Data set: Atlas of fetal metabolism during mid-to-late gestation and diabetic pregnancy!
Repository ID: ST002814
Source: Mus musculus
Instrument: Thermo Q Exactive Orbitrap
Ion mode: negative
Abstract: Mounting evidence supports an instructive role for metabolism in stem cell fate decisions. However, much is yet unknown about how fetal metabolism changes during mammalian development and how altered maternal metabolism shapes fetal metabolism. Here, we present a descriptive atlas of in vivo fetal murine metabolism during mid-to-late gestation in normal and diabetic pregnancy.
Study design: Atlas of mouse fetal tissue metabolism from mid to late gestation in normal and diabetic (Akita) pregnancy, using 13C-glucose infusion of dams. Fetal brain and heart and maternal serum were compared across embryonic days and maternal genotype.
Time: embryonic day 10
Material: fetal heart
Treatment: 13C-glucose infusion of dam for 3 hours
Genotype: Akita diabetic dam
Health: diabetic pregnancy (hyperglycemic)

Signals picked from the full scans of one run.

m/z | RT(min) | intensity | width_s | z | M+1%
246.0725 | 9.11 | 1.6e4 | 14 | - | -
322.0440 | 9.17 | 1.7e5 | 21 | - | -
167.0008 | 9.17 | 1.0e5 | 21 | - | -
201.0370 | 9.17 | 6.1e4 | 21 | - | -
245.1025 | 9.17 | 6.1e4 | 21 | - | -
359.1190 | 9.17 | 5.4e4 | 14 | - | -
263.0380 | 9.17 | 5.1e4 | 21 | - | -
349.1610 | 9.17 | 3.9e4 | 21 | - | -
241.0299 | 9.17 | 3.4e4 | 21 | - | -
239.0225 | 9.17 | 2.8e4 | 14 | - | -
222.0612 | 9.17 | 2.7e4 | 17 | - | -
215.0319 | 9.17 | 2.6e4 | 17 | - | -
219.0353 | 9.17 | 2.6e4 | 14 | - | -
227.0304 | 9.17 | 2.0e4 | 17 | - | -
245.0271 | 9.17 | 1.8e4 | 14 | - | -
253.0859 | 9.17 | 1.5e4 | 80 | - | -
88.0026 | 9.17 | 1.2e4 | 41 | - | -
182.9874 | 9.23 | 9.8e4 | 28 | - | -
695.2013 | 9.23 | 8.0e4 | 21 | 1 | 28
336.0709 | 9.23 | 3.7e4 | 31 | - | -
281.9360 | 9.23 | 2.8e4 | 14 | - | -
347.0970 | 9.23 | 2.8e4 | 14 | - | -
170.1003 | 9.23 | 1.7e4 | 73 | - | -
235.1208 | 9.23 | 1.3e4 | 70 | - | -
140.9161 | 9.29 | 2.9e5 | 31 | - | -
122.9056 | 9.29 | 1.3e5 | 31 | - | -
229.0711 | 9.29 | 9.1e4 | 21 | - | -
206.0086 | 9.29 | 6.7e4 | 31 | - | -
364.0658 | 9.29 | 5.3e4 | 21 | - | -
182.9295 | 9.29 | 3.8e4 | 34 | - | -
381.2024 | 9.29 | 1.8e4 | 250 | - | -
281.0039 | 9.29 | 1.8e4 | 14 | - | -
113.0595 | 9.29 | 1.2e4 | 385 | - | -
146.9862 | 9.29 | 1.2e4 | 17 | - | -
127.0499 | 9.29 | 1.1e4 | 27 | - | -
352.0048 | 9.29 | 1.1e4 | 17 | - | -
203.0664 | 9.35 | 1.6e5 | 21 | 1 | 9
200.9854 | 9.35 | 1.3e5 | 28 | - | -
467.0342 | 9.35 | 8.5e4 | 17 | - | -
236.9873 | 9.35 | 6.7e4 | 24 | - | -
165.0100 | 9.35 | 4.1e4 | 17 | - | -
162.8982 | 9.35 | 3.1e4 | 27 | - | -
235.9908 | 9.35 | 2.1e4 | 14 | - | -
218.8941 | 9.35 | 1.8e4 | 42 | - | -
215.0466 | 9.35 | 1.8e4 | 83 | - | -
250.0023 | 9.35 | 1.5e4 | 14 | - | -
269.2483 | 9.35 | 1.3e4 | 70 | - | -
184.9257 | 9.35 | 1.3e4 | 66 | - | -
121.0637 | 9.35 | 1.1e4 | 31 | - | -
182.0199 | 9.40 | 9.8e4 | 41 | - | -
118.0132 | 9.40 | 8.5e4 | 20 | - | -
164.9939 | 9.40 | 5.9e4 | 24 | - | -
260.0254 | 9.40 | 5.6e4 | 28 | - | -
165.0743 | 9.40 | 4.4e4 | 21 | - | -
265.0420 | 9.40 | 3.8e4 | 28 | - | -
162.0184 | 9.40 | 2.7e4 | 20 | - | -
189.0298 | 9.40 | 2.1e4 | 27 | - | -
202.8912 | 9.40 | 1.6e4 | 31 | - | -
80.0104 | 9.40 | 1.4e4 | 73 | - | -
131.0337 | 9.46 | 1.4e5 | 24 | - | -
338.9838 | 9.46 | 1.2e5 | 17 | - | -
212.0191 | 9.46 | 5.0e4 | 24 | - | -
146.0082 | 9.46 | 4.6e4 | 21 | - | -
137.0232 | 9.46 | 4.4e4 | 38 | - | -
82.0047 | 9.46 | 2.6e4 | 17 | - | -
180.9902 | 9.46 | 2.4e4 | 14 | - | -
203.0300 | 9.46 | 2.3e4 | 21 | - | -
221.0196 | 9.46 | 1.9e4 | 17 | - | -
205.0246 | 9.46 | 1.9e4 | 38 | - | -
279.0140 | 9.46 | 1.8e4 | 28 | - | -
197.9570 | 9.46 | 1.8e4 | 104 | - | -
185.0194 | 9.46 | 1.4e4 | 17 | - | -
190.9507 | 9.46 | 1.4e4 | 14 | - | -
158.0084 | 9.46 | 1.3e4 | 31 | - | -
152.0705 | 9.46 | 1.1e4 | 63 | - | -
171.0190 | 9.46 | 1.1e4 | 93 | - | -
196.8741 | 9.46 | 1.0e4 | 20 | - | -
163.0753 | 9.46 | 9.9e3 | 28 | - | -
198.0035 | 9.52 | 1.2e5 | 27 | 1 | 12
182.9559 | 9.52 | 1.1e5 | 150 | - | -
211.0324 | 9.52 | 3.0e4 | 17 | - | -
126.0184 | 9.52 | 2.2e4 | 17 | - | -
74.0234 | 9.52 | 1.8e4 | 42 | - | -
87.0186 | 9.52 | 1.6e4 | 14 | - | -
200.0193 | 9.52 | 1.5e4 | 21 | - | -
187.0965 | 9.52 | 1.5e4 | 86 | - | -
226.9532 | 9.52 | 1.4e4 | 38 | - | -
99.0438 | 9.52 | 1.3e4 | 221 | - | -
169.0852 | 9.52 | 1.0e4 | 49 | - | -
289.0326 | 9.58 | 1.6e5 | 21 | - | -
116.0340 | 9.58 | 7.2e4 | 38 | - | -
158.0195 | 9.58 | 3.9e4 | 21 | - | -
482.1009 | 9.58 | 2.2e4 | 14 | - | -
665.2137 | 9.58 | 2.0e4 | 24 | - | -
151.0388 | 9.58 | 1.8e4 | 96 | - | -
117.0543 | 9.58 | 1.7e4 | 155 | - | -
156.0290 | 9.58 | 1.5e4 | 14 | - | -
166.0763 | 9.58 | 1.3e4 | 73 | - | -
207.0138 | 9.63 | 3.3e5 | 21 | 1 | 7
587.0295 | 9.63 | 2.3e5 | 21 | 1 | 28
